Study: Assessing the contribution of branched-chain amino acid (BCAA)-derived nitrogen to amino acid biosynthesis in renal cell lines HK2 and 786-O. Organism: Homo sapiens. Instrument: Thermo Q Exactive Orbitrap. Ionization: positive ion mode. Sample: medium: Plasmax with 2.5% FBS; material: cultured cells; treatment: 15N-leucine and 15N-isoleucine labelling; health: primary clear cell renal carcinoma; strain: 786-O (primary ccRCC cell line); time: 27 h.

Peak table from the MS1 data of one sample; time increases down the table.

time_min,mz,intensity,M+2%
18.05,122.006,1.2e5,-
18.08,137.983,4.7e5,-
18.08,218.186,1.4e5,-
18.12,272.032,1.6e5,-
18.29,145.151,9.4e5,-
18.29,114.625,4.7e5,-
18.29,145.653,1.5e5,-
18.35,105.953,1.2e5,-
18.37,98.984,8.5e5,-
18.39,275.243,2.4e5,-
18.46,118.061,2.3e5,-
18.52,98.984,8.6e5,-
18.54,139.050,1.3e5,-
18.69,98.984,8.3e5,-
18.71,158.165,1.5e5,-
18.80,97.991,1.2e6,-
18.80,98.984,8.8e5,-
18.80,114.625,4.0e5,-
18.80,184.072,1.1e5,-
18.82,94.609,1.0e5,-
18.91,98.984,8.5e5,-
18.95,374.856,1.8e5,-
18.99,212.086,1.6e5,-
19.04,98.984,8.4e5,-
19.06,414.848,1.1e5,-
19.21,98.984,8.1e5,-
19.34,271.142,2.4e5,-
19.41,710.075,1.2e5,-
19.43,386.055,1.2e5,-
19.54,157.028,2.3e5,-
19.56,164.066,7.1e5,-
19.69,98.984,8.0e5,-
19.88,123.040,8.2e5,-
19.88,137.070,1.7e5,-
19.90,212.062,1.0e5,-
19.93,98.984,8.4e5,-
20.06,223.050,1.2e5,-
20.12,98.984,8.8e5,-
20.12,182.023,6.1e5,-
20.14,145.151,5.2e5,-
20.14,114.625,2.3e5,-
20.14,139.050,1.5e5,-
20.14,327.025,1.0e5,-
20.21,132.076,1.6e5,-
20.25,212.127,1.4e5,-
20.27,212.062,1.1e5,-
20.29,88.075,9.3e5,-
20.29,140.997,2.6e5,-
20.31,143.039,9.5e5,-
20.31,145.151,3.2e5,-
20.31,152.128,1.6e5,-
20.31,143.106,1.4e5,-
20.31,127.111,1.3e5,-
20.31,709.931,1.2e5,-
20.33,212.103,2.1e5,-
20.36,332.278,3.1e5,-
20.36,124.041,1.1e5,-
20.38,284.196,2.5e5,-
20.38,212.125,1.3e5,-
20.38,256.058,1.2e5,-
20.40,277.259,1.9e5,-
20.42,166.046,1.7e5,-
20.45,97.991,1.4e6,-
20.45,98.984,8.7e5,-
20.45,125.038,1.4e5,-
20.45,94.609,1.0e5,-
20.47,372.064,3.0e5,-
20.47,166.064,1.2e5,-
20.49,244.153,1.0e5,-
20.55,462.145,2.8e5,-
20.60,304.261,1.0e5,-
20.60,376.058,1.0e5,-
20.62,197.016,1.1e5,-
20.68,236.072,2.8e5,-
20.71,236.896,1.0e5,-
20.75,98.984,7.9e5,-
20.77,138.143,3.2e5,-
20.77,141.050,2.5e5,-
20.77,193.094,2.2e5,-
20.79,216.066,8.8e5,-
20.79,445.163,1.3e5,-
20.82,119.039,3.1e5,-
20.82,212.064,1.2e5,-
20.82,289.227,1.1e5,-
20.82,124.042,1.0e5,-
20.84,212.105,2.8e5,-
20.84,304.265,1.3e5,-
20.84,171.137,1.2e5,-
20.86,124.041,1.3e5,-
20.86,463.145,1.2e5,-
20.88,374.061,2.8e5,-
20.88,120.023,1.6e5,-
20.90,275.279,5.4e5,-
20.92,236.112,3.6e5,-
20.92,116.001,1.6e5,-
20.95,98.984,9.1e5,-
20.95,213.093,1.8e5,-
20.95,304.229,1.2e5,-
21.01,202.068,1.5e5,-
21.01,276.283,1.0e5,-
